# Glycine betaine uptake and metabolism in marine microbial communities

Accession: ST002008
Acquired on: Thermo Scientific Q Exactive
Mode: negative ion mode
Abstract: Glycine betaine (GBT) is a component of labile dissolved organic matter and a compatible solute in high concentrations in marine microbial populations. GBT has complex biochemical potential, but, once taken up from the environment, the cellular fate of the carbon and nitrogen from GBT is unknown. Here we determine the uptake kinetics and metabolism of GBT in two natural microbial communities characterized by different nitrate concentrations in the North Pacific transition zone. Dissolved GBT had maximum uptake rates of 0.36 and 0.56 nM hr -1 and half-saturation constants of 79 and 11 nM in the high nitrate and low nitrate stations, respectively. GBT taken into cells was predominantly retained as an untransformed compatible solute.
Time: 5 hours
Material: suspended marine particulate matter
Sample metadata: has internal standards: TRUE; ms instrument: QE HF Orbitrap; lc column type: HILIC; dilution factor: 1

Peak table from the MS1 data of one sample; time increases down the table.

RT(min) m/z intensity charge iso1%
15.82 124.0504 5.8e5 - -
15.82 93.0081 5.7e5 - -
15.82 65.9972 5.5e5 - -
15.82 147.0665 5.4e5 - -
15.82 172.0620 4.9e5 - -
15.82 198.0778 4.4e5 - -
15.82 160.0506 4.2e5 - -
15.82 216.0884 3.8e5 - -
15.82 177.0773 3.6e5 - -
15.82 146.0349 3.4e5 - -
15.82 76.9867 3.3e5 - -
15.82 137.0345 3.1e5 - -
15.82 76.0027 3.1e5 - -
15.82 134.0712 2.9e5 - -
15.82 164.0456 2.9e5 - -
15.82 166.0613 2.8e5 - -
15.82 94.0034 2.6e5 - -
15.82 228.0887 2.3e5 - -
15.82 151.0615 2.3e5 - -
15.82 117.0185 2.3e5 - -
15.82 160.0619 2.2e5 - -
15.82 108.0554 2.2e5 - -
15.82 146.0543 2.1e5 - -
15.82 227.7985 2.1e5 - -
15.82 84.0191 2.0e5 - -
15.82 96.0079 2.0e5 - -
15.82 174.0776 2.0e5 - -
15.82 191.0568 2.0e5 - -
15.82 98.0347 2.0e5 - -
15.82 139.0501 1.9e5 - -
15.82 193.0724 1.9e5 - -
15.82 164.0821 1.7e5 - -
15.82 188.0570 1.7e5 - -
15.82 185.0823 1.6e5 - -
15.82 213.0882 1.6e5 - -
15.82 206.9519 1.6e5 - -
15.82 112.0391 1.5e5 - -
15.82 101.0343 1.5e5 - -
15.82 120.0191 1.4e5 - -
15.82 203.0931 1.4e5 - -
15.82 191.0932 1.3e5 - -
15.82 72.9918 1.3e5 - -
15.82 176.0457 1.2e5 - -
15.82 248.9221 1.2e5 - -
15.82 204.0885 1.2e5 - -
15.82 176.0821 1.1e5 - -
15.83 196.0623 1.4e5 - -
15.85 150.0662 6.1e5 - -
15.85 135.0553 2.5e5 - -
15.85 108.0384 1.9e5 - -
15.85 76.9687 1.2e5 - -
15.87 60.9805 3.4e5 - -
15.88 60.8694 6.1e5 - -
15.90 115.0389 1.6e5 - -
15.90 101.0232 1.4e5 - -
15.91 112.9360 1.7e5 - -
15.99 134.9807 9.9e4 - -
16.01 105.9347 9.9e4 - -
16.06 61.0010 1.2e6 - -
16.07 215.0736 2.1e5 - -
16.07 61.0089 1.7e5 - -
16.09 60.9566 3.7e5 - -
16.09 92.0493 2.3e5 - -
16.09 123.9009 1.1e5 - -
16.11 131.0352 1.1e6 - -
16.11 121.0507 1.0e6 - -
16.11 61.0164 9.9e5 - -
16.11 134.0349 9.9e5 - -
16.11 66.0085 9.7e5 - -
16.11 105.0446 9.4e5 - -
16.11 82.0285 9.1e5 - -
16.11 157.0510 8.7e5 - -
16.11 130.0399 8.5e5 - -
16.11 133.0508 8.4e5 - -
16.11 171.0667 7.8e5 - -
16.11 108.0191 7.3e5 - -
16.11 107.0239 7.0e5 - -
16.11 95.0238 6.7e5 - -
16.11 86.0235 6.7e5 - -
16.11 186.0778 6.4e5 - -
16.11 162.0663 6.2e5 - -
16.11 110.0347 5.5e5 - -
16.11 189.0774 5.1e5 - -
16.11 93.0081 5.0e5 - -
16.11 177.0774 4.7e5 - -
16.11 65.9971 4.6e5 - -
16.11 121.0395 4.4e5 - -
16.11 97.0395 4.3e5 - -
16.11 190.0727 3.6e5 - -
16.11 146.0712 3.4e5 - -
16.11 134.0712 3.2e5 - -
16.11 84.0191 3.2e5 - -
16.11 140.0455 3.1e5 - -
16.11 76.9867 3.0e5 - -
16.11 184.0621 2.7e5 - -
16.11 114.0184 2.3e5 - -
16.11 165.0773 2.2e5 - -
16.11 171.1381 1.5e5 - -
16.11 112.9980 1.4e5 - -
16.11 243.0997 1.2e5 - -
16.15 256.9108 2.1e5 - -
16.15 89.0231 1.1e5 - -
16.19 204.0885 1.3e5 - -
16.19 129.0295 1.1e5 - -
16.20 68.0129 1.2e6 - -
16.20 163.0615 9.9e5 - -
16.20 136.0504 9.8e5 - -
16.20 120.0555 9.3e5 - -
16.20 121.0507 9.3e5 - -
16.20 105.0445 8.0e5 - -
16.20 118.0398 7.6e5 - -
16.20 130.0399 7.5e5 - -
16.20 150.0662 6.8e5 - -
16.20 123.0552 6.2e5 - -
16.20 124.0504 5.3e5 - -
16.20 149.0458 4.8e5 - -
16.20 187.0616 4.5e5 - -
16.20 61.0033 4.2e5 - -
16.20 202.0728 3.9e5 - -
16.20 160.0506 3.1e5 - -
16.20 173.0823 3.0e5 - -
16.20 173.0459 2.9e5 - -
16.20 174.0664 2.2e5 - -
16.20 123.0188 2.0e5 - -
16.20 200.0573 1.2e5 - -
16.20 214.9331 1.1e5 - -
16.22 148.0505 1.1e6 - -
16.22 122.0348 1.0e6 - -
16.22 92.0241 1.0e6 - -
16.22 337.9060 9.7e5 - -
16.22 131.0352 9.2e5 - -
16.22 134.0348 8.8e5 - -
16.22 66.0085 7.7e5 - -
16.22 60.8694 7.5e5 - -
16.22 90.0085 6.3e5 - -
16.22 186.0777 6.2e5 - -
16.22 147.0665 5.8e5 - -
16.22 110.0347 5.2e5 - -
16.22 111.0551 5.2e5 - -
16.22 138.0661 5.2e5 - -
16.22 339.9042 4.8e5 - -
16.22 216.0885 3.3e5 - -
16.22 164.0455 3.3e5 - -
16.22 125.0345 3.3e5 - -
16.22 67.0289 3.3e5 - -
16.22 228.0885 2.5e5 - -
16.22 191.0932 2.3e5 - -
16.22 135.0553 2.2e5 - -
16.22 161.0823 1.7e5 - -
16.22 166.0533 1.4e5 - -
16.22 200.0932 1.3e5 - -
16.23 61.0168 8.6e5 - -
16.25 238.9483 2.6e5 - -
16.25 61.0367 1.8e5 - -
16.25 244.9031 1.4e5 - -
16.26 60.9671 5.1e5 - -
16.26 61.0061 1.5e5 - -
16.26 138.0185 1.4e5 - -
16.26 265.9099 1.3e5 - -
16.28 136.0505 1.2e6 - -
16.28 60.9826 1.1e6 - -
16.28 134.0348 8.6e5 - -
16.28 82.0398 7.5e5 - -
16.28 124.0504 6.6e5 - -
16.28 95.0238 6.6e5 - -
16.28 149.0458 4.9e5 - -
16.28 97.0395 4.4e5 - -
16.28 137.0345 4.1e5 - -
16.28 76.9867 2.9e5 - -
16.28 227.8016 2.1e5 - -
16.28 96.0555 2.0e5 - -
16.30 110.0347 4.6e5 - -
16.30 99.0187 4.1e5 - -
16.31 80.0104 1.9e5 - -
16.31 114.9350 1.8e5 - -
16.31 135.9440 1.7e5 - -
16.31 63.9994 1.6e5 - -
16.33 272.9241 1.7e5 - -
16.34 60.8692 5.7e5 - -
16.36 61.0034 2.9e5 - -
16.36 205.1591 1.7e5 - -
16.39 129.0910 1.7e5 - -
16.41 113.0344 1.8e5 - -
16.42 131.0352 8.7e5 - -
16.42 163.0616 8.1e5 - -
16.42 134.0349 7.9e5 - -
16.42 157.0510 6.3e5 - -
16.42 133.0508 5.7e5 - -
16.42 175.0617 5.3e5 - -
16.42 162.0663 3.7e5 - -
16.42 150.0298 1.6e5 - -
16.42 160.0619 1.4e5 - -
16.42 196.0622 1.3e5 - -
16.42 239.1052 1.3e5 - -
16.42 161.0823 1.3e5 - -
16.44 147.0301 1.0e5 - -
16.45 66.0085 6.5e5 - -
16.45 108.0191 4.0e5 - -
16.45 133.0590 1.2e5 - -
16.47 61.0043 2.6e5 - -
